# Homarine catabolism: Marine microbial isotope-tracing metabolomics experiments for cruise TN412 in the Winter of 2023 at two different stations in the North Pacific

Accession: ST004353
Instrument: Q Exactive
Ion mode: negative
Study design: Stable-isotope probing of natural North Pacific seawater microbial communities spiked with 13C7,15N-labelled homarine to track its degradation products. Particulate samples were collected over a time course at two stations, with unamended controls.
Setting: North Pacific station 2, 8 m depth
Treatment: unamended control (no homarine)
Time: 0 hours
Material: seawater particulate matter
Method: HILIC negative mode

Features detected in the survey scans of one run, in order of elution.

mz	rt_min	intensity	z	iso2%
151.062	6.87	5.5e4	-	-
169.051	6.87	5.4e4	-	-
61.005	6.87	5.4e4	-	-
203.093	6.87	5.2e4	-	-
243.100	6.87	5.1e4	-	-
139.050	6.87	5.1e4	-	-
178.062	6.87	4.6e4	-	-
228.089	6.87	4.5e4	-	-
87.044	6.88	2.8e5	-	-
61.001	6.91	2.8e5	-	-
91.021	6.93	1.6e5	-	-
128.034	6.93	4.5e4	-	-
221.154	6.93	4.5e4	-	-
168.049	6.94	1.1e5	-	-
90.027	6.96	1.0e5	-	-
61.002	6.99	2.1e5	-	-
115.029	7.02	4.6e4	-	-
104.024	7.04	7.7e4	-	-
150.030	7.04	7.7e4	-	-
211.073	7.04	6.3e4	-	-
94.040	7.04	5.9e4	-	-
147.030	7.04	5.3e4	-	-
94.003	7.04	5.0e4	-	-
188.057	7.04	4.8e4	-	-
169.051	7.04	4.6e4	-	-
230.105	7.04	4.6e4	-	-
146.024	7.04	4.1e4	-	-
143.035	7.04	4.1e4	-	-
121.059	7.04	4.1e4	-	-
151.050	7.04	3.8e4	-	-
96.984	7.05	3.8e4	-	-
131.035	7.11	2.9e5	-	-
212.235	7.11	4.8e4	-	-
283.630	7.11	3.9e4	-	-
211.912	7.13	8.0e4	-	-
158.046	7.13	6.2e4	-	-
248.767	7.13	3.9e4	-	-
212.240	7.14	4.3e4	-	-
137.046	7.16	4.4e4	-	-
61.001	7.17	2.9e5	-	-
77.968	7.17	5.0e4	-	-
61.036	7.19	7.9e4	-	-
246.930	7.24	5.5e4	-	-
78.966	7.24	4.0e4	-	-
74.993	7.25	3.4e5	-	-
114.935	7.25	5.2e4	-	-
87.044	7.27	3.0e5	-	-
115.075	7.27	1.4e5	-	-
135.030	7.31	1.1e5	-	-
61.017	7.33	3.6e5	-	-
152.001	7.34	1.0e5	-	-
77.968	7.34	4.6e4	-	-
218.105	7.34	4.3e4	-	-
109.051	7.36	7.5e4	-	-
137.071	7.36	5.1e4	-	-
149.054	7.36	5.1e4	-	-
187.073	7.36	4.9e4	-	-
126.030	7.36	4.0e4	-	-
83.043	7.36	3.8e4	-	-
119.048	7.39	5.4e4	-	-
162.078	7.40	1.3e5	-	-
94.029	7.40	1.3e5	-	-
123.067	7.40	9.9e4	-	-
107.037	7.40	9.7e4	-	-
117.019	7.40	6.4e4	-	-
164.065	7.40	6.2e4	-	-
172.070	7.40	6.0e4	-	-
201.089	7.40	5.2e4	-	-
125.071	7.40	4.6e4	-	-
146.024	7.40	4.0e4	-	-
199.062	7.40	3.8e4	-	-
176.046	7.40	3.8e4	-	-
97.040	7.42	2.0e5	-	-
137.046	7.43	8.4e4	-	-
166.061	7.43	7.6e4	-	-
123.030	7.43	4.1e4	-	-
61.037	7.43	4.0e4	-	-
134.059	7.45	4.3e4	-	-
251.105	7.45	3.9e4	-	-
94.040	7.48	8.0e4	-	-
200.057	7.48	6.7e4	-	-
193.073	7.48	6.7e4	-	-
158.054	7.48	4.9e4	-	-
197.083	7.48	4.7e4	-	-
99.055	7.48	4.4e4	-	-
61.036	7.49	6.9e4	-	-
228.932	7.49	4.4e4	-	-
135.944	7.51	1.2e5	-	-
61.027	7.51	8.7e4	-	-
115.050	7.51	5.6e4	-	-
119.043	7.51	4.2e4	-	-
336.328	7.51	3.9e4	-	-
76.003	7.53	1.1e5	-	-
134.054	7.54	3.9e4	-	-
211.912	7.56	5.3e4	-	-
144.056	7.57	2.3e5	-	-
196.062	7.57	7.6e4	-	-
155.035	7.57	7.3e4	-	-
172.051	7.57	5.9e4	-	-
159.030	7.57	5.4e4	-	-
212.236	7.57	5.2e4	-	-
147.055	7.57	4.2e4	-	-
141.030	7.57	4.2e4	-	-
171.138	7.57	4.1e4	-	-
107.049	7.57	3.9e4	-	-
207.088	7.57	3.8e4	-	-
157.051	7.59	4.0e5	-	-
111.055	7.59	3.4e5	-	-
135.055	7.59	1.4e5	-	-
173.046	7.59	1.3e5	-	-
146.035	7.59	1.2e5	-	-
120.019	7.59	1.0e5	-	-
73.016	7.59	6.6e4	-	-
93.045	7.59	5.7e4	-	-
201.089	7.59	5.6e4	-	-
151.050	7.59	5.5e4	-	-
141.066	7.59	5.5e4	-	-
96.044	7.59	5.4e4	-	-
116.034	7.59	5.1e4	-	-
97.003	7.59	4.9e4	-	-
146.046	7.59	4.7e4	-	-
61.017	7.60	2.0e5	-	-
130.086	7.60	1.4e5	-	-
179.093	7.60	4.3e4	-	-
85.040	7.63	6.7e4	-	-
122.054	7.63	4.4e4	-	-
157.011	7.63	4.0e4	-	-
72.008	7.65	7.0e4	-	-
205.073	7.65	4.6e4	-	-
122.035	7.66	4.1e5	-	-
86.024	7.66	3.5e5	-	-
107.024	7.66	3.2e5	-	-
162.066	7.66	2.7e5	-	-
108.019	7.66	2.4e5	-	-
108.056	7.66	2.2e5	-	-
67.029	7.66	2.0e5	-	-
99.019	7.66	1.9e5	-	-
134.071	7.66	1.8e5	-	-
202.073	7.66	1.6e5	-	-
152.046	7.66	1.1e5	-	-
79.029	7.66	9.6e4	-	-
84.008	7.66	9.6e4	-	-
155.082	7.66	8.0e4	-	-
199.073	7.66	7.3e4	-	-
112.039	7.66	6.8e4	-	-
94.003	7.66	6.5e4	-	-
237.089	7.66	6.3e4	-	-
149.054	7.66	5.4e4	-	-
218.105	7.66	5.1e4	-	-
224.094	7.66	4.7e4	-	-
160.070	7.66	4.0e4	-	-
100.003	7.66	4.0e4	-	-
158.035	7.69	5.3e4	-	-
178.073	7.69	4.0e4	-	-
125.071	7.69	3.9e4	-	-
149.046	7.71	1.9e5	-	-
268.071	7.71	5.0e4	-	-
115.014	7.71	4.8e4	-	-
82.960	7.71	4.7e4	-	-
66.017	7.71	4.3e4	-	-
177.041	7.71	4.3e4	-	-
176.093	7.71	3.8e4	-	-
148.070	7.71	3.8e4	-	-
119.024	7.73	1.5e5	-	-
133.040	7.73	1.4e5	-	-
110.043	7.73	9.8e4	-	-
243.100	7.73	6.4e4	-	-
126.030	7.73	5.2e4	-	-
90.009	7.74	3.0e5	-	-
146.071	7.74	2.5e5	-	-
89.013	7.74	1.7e5	-	-
119.060	7.74	1.4e5	-	-
161.082	7.74	1.3e5	-	-
210.078	7.74	1.1e5	-	-
121.059	7.74	5.4e4	-	-
199.062	7.74	5.2e4	-	-
119.035	7.74	5.1e4	-	-
149.035	7.74	4.7e4	-	-
176.057	7.74	4.5e4	-	-
255.100	7.74	3.8e4	-	-
156.056	7.76	1.2e5	-	-
471.943	7.76	5.7e4	-	-
180.052	7.76	5.5e4	-	-
124.059	7.76	4.1e4	-	-
284.268	7.77	4.5e4	-	-
76.987	7.79	3.4e5	-	-
87.044	7.79	2.7e5	-	-
180.957	7.79	9.0e4	-	-
131.043	7.79	4.7e4	-	-
227.105	7.79	4.5e4	-	-
257.939	7.79	4.4e4	-	-
93.028	7.79	3.9e4	-	-
186.078	7.80	3.0e5	-	-
116.024	7.80	2.1e5	-	-
185.083	7.80	1.4e5	-	-
165.077	7.80	1.2e5	-	-
191.057	7.80	8.0e4	-	-
180.077	7.80	5.3e4	-	-
107.060	7.80	5.1e4	-	-
78.918	7.80	4.4e4	-	-
146.965	7.82	4.5e4	-	-
167.057	7.85	1.4e5	-	-
140.965	7.85	1.2e5	-	-
76.990	7.85	8.4e4	-	-
134.960	7.85	5.3e4	-	-
61.017	7.88	2.6e5	-	-
337.906	7.88	4.7e4	-	-
115.075	7.89	1.5e5	-	-
210.078	7.89	8.5e4	-	-
211.912	7.89	6.5e4	-	-
156.942	7.92	4.0e4	-	-
148.112	7.95	4.2e4	-	-
268.071	7.97	4.7e4	-	-
87.008	7.98	7.0e4	-	-
130.086	7.98	4.8e4	-	-
159.077	7.98	4.7e4	-	-
212.235	7.98	4.7e4	-	-
95.975	8.00	5.0e4	-	-
122.054	8.00	3.8e4	-	-
191.093	8.01	1.0e5	-	-
239.105	8.01	6.3e4	-	-
113.035	8.03	1.0e5	-	-
132.019	8.03	5.9e4	-	-
115.014	8.03	5.3e4	-	-
215.093	8.03	4.3e4	-	-
172.070	8.03	3.9e4	-	-
116.071	8.05	2.3e5	-	-
138.019	8.05	7.2e4	-	-
284.268	8.05	4.0e4	-	-
77.968	8.05	3.8e4	-	-
124.021	8.05	3.8e4	-	-
178.071	8.06	1.7e5	-	-
159.029	8.06	7.9e4	-	-
210.078	8.08	1.5e5	-	-
61.027	8.08	7.3e4	-	-
237.089	8.08	5.8e4	-	-
229.084	8.08	4.9e4	-	-
176.046	8.08	4.0e4	-	-
203.057	8.08	3.9e4	-	-
125.071	8.09	5.3e4	-	-
65.997	8.10	3.8e5	-	-
148.062	8.10	9.1e4	-	-
187.073	8.10	5.6e4	-	-
283.630	8.10	4.1e4	-	-
61.001	8.12	3.8e5	-	-
164.065	8.13	5.2e4	-	-
217.073	8.13	4.6e4	-	-
97.003	8.13	4.3e4	-	-
137.054	8.13	3.9e4	-	-
79.956	8.15	1.3e5	-	-
197.083	8.15	4.4e4	-	-
188.057	8.16	1.0e5	-	-
106.980	8.16	1.0e5	-	-
117.020	8.16	7.8e4	-	-
147.055	8.16	6.5e4	-	-
165.041	8.16	4.5e4	-	-
110.035	8.18	4.0e5	-	-
175.062	8.18	3.6e5	-	-
95.024	8.18	3.4e5	-	-
138.066	8.18	3.3e5	-	-
124.051	8.18	3.3e5	-	-
162.066	8.18	3.3e5	-	-
186.078	8.18	3.3e5	-	-
90.009	8.18	3.2e5	-	-
146.071	8.18	3.1e5	-	-
107.024	8.18	3.1e5	-	-
177.078	8.18	2.7e5	-	-
189.078	8.18	2.5e5	-	-
144.056	8.18	2.4e5	1	29
96.056	8.18	2.4e5	-	-
172.062	8.18	2.4e5	-	-
121.040	8.18	2.4e5	-	-
108.019	8.18	2.3e5	-	-
108.056	8.18	2.2e5	-	-
149.046	8.18	2.1e5	-	-
134.071	8.18	2.1e5	-	-
97.040	8.18	1.9e5	-	-
89.013	8.18	1.8e5	-	-
135.055	8.18	1.8e5	-	-
198.078	8.18	1.8e5	-	-
160.051	8.18	1.6e5	-	-
161.082	8.18	1.6e5	-	-
137.035	8.18	1.6e5	-	-
161.046	8.18	1.5e5	-	-
160.062	8.18	1.4e5	-	-
164.082	8.18	1.4e5	-	-
165.077	8.18	1.3e5	-	-
162.078	8.18	1.3e5	-	-
84.019	8.18	1.3e5	-	-
213.089	8.18	1.2e5	-	-
183.067	8.18	1.2e5	-	-
156.056	8.18	1.2e5	-	-
225.089	8.18	1.1e5	-	-
164.046	8.18	1.1e5	-	-
140.046	8.18	1.1e5	-	-
98.035	8.18	9.4e4	-	-
127.050	8.18	9.1e4	-	-
203.093	8.18	8.7e4	-	-
143.035	8.18	7.8e4	-	-
193.073	8.18	7.6e4	-	-
224.094	8.18	7.4e4	-	-
199.073	8.18	6.9e4	-	-
119.035	8.18	6.8e4	-	-
158.035	8.18	6.7e4	-	-
200.057	8.18	6.5e4	-	-
149.082	8.18	5.4e4	-	-
151.039	8.18	5.4e4	-	-
199.062	8.18	5.3e4	-	-
170.046	8.18	5.2e4	-	-
172.051	8.18	5.0e4	-	-
96.044	8.18	5.0e4	-	-
119.048	8.18	4.7e4	-	-
115.050	8.18	4.6e4	-	-
77.968	8.18	4.5e4	-	-
189.089	8.18	4.0e4	-	-
135.067	8.20	2.5e5	-	-
187.062	8.20	1.8e5	-	-
116.024	8.20	1.7e5	-	-
179.057	8.20	1.6e5	-	-
94.040	8.20	1.0e5	-	-
178.062	8.20	9.2e4	-	-
115.029	8.20	9.2e4	-	-
230.105	8.20	7.9e4	-	-
122.054	8.20	7.4e4	-	-
242.105	8.20	6.9e4	-	-
87.008	8.20	6.1e4	-	-
241.084	8.20	5.8e4	-	-
214.109	8.20	5.3e4	-	-
180.077	8.20	5.1e4	-	-
141.066	8.20	4.9e4	-	-
100.003	8.20	4.9e4	-	-
126.030	8.20	4.4e4	-	-
149.035	8.20	4.3e4	-	-
187.098	8.20	4.0e4	-	-
185.046	8.20	4.0e4	-	-
87.044	8.21	2.5e5	-	-
61.115	8.21	1.6e5	-	-
114.935	8.21	4.5e4	-	-
157.011	8.21	4.1e4	-	-
146.972	8.21	3.9e4	-	-
61.010	8.21	3.8e4	-	-
176.082	8.23	8.8e4	-	-
110.024	8.23	6.9e4	-	-
155.035	8.23	5.4e4	-	-
218.104	8.23	4.7e4	-	-
101.034	8.23	4.3e4	-	-
85.040	8.23	4.3e4	-	-
123.030	8.23	4.1e4	-	-
134.059	8.24	4.8e4	-	-
154.086	8.24	3.9e4	-	-
266.089	8.26	4.4e4	-	-
125.035	8.27	2.0e5	-	-
174.078	8.27	1.4e5	-	-
196.062	8.27	9.4e4	-	-
176.057	8.27	8.8e4	-	-
188.093	8.27	8.5e4	-	-
205.073	8.27	7.3e4	-	-
116.034	8.27	6.5e4	-	-
73.016	8.27	6.4e4	-	-
176.046	8.27	5.4e4	-	-
162.030	8.27	4.8e4	-	-
66.017	8.27	3.9e4	-	-
171.138	8.29	3.9e4	-	-
268.071	8.30	4.9e4	-	-
162.041	8.32	3.1e5	-	-
132.039	8.32	4.9e4	-	-
146.024	8.32	4.7e4	-	-
124.059	8.32	4.0e4	-	-
139.016	8.33	1.6e5	-	-
115.039	8.35	6.0e4	-	-
267.074	8.36	7.2e4	-	-
125.990	8.36	5.3e4	-	-
61.027	8.39	6.9e4	-	-
202.073	8.44	1.9e5	-	-
184.062	8.44	1.3e5	-	-
119.060	8.44	1.1e5	-	-
166.062	8.44	1.0e5	-	-
151.050	8.44	7.7e4	-	-
211.073	8.44	7.3e4	-	-
147.030	8.44	6.7e4	-	-
201.089	8.44	6.6e4	-	-
237.089	8.44	6.5e4	-	-
205.073	8.44	6.4e4	-	-
137.940	8.44	4.9e4	-	-
148.112	8.44	4.7e4	-	-
158.055	8.44	4.5e4	-	-
135.038	8.44	4.3e4	-	-
226.936	8.44	4.2e4	-	-
61.027	8.47	6.1e4	-	-
61.017	8.49	3.7e5	-	-
211.912	8.49	6.9e4	-	-
212.236	8.49	4.1e4	-	-
61.017	8.50	2.6e5	-	-
214.081	8.50	1.1e5	-	-
124.051	8.52	2.9e5	-	-
152.046	8.52	1.2e5	-	-
154.061	8.52	5.9e4	-	-
137.054	8.52	5.0e4	-	-
124.026	8.52	4.1e4	-	-
156.942	8.53	5.8e4	-	-
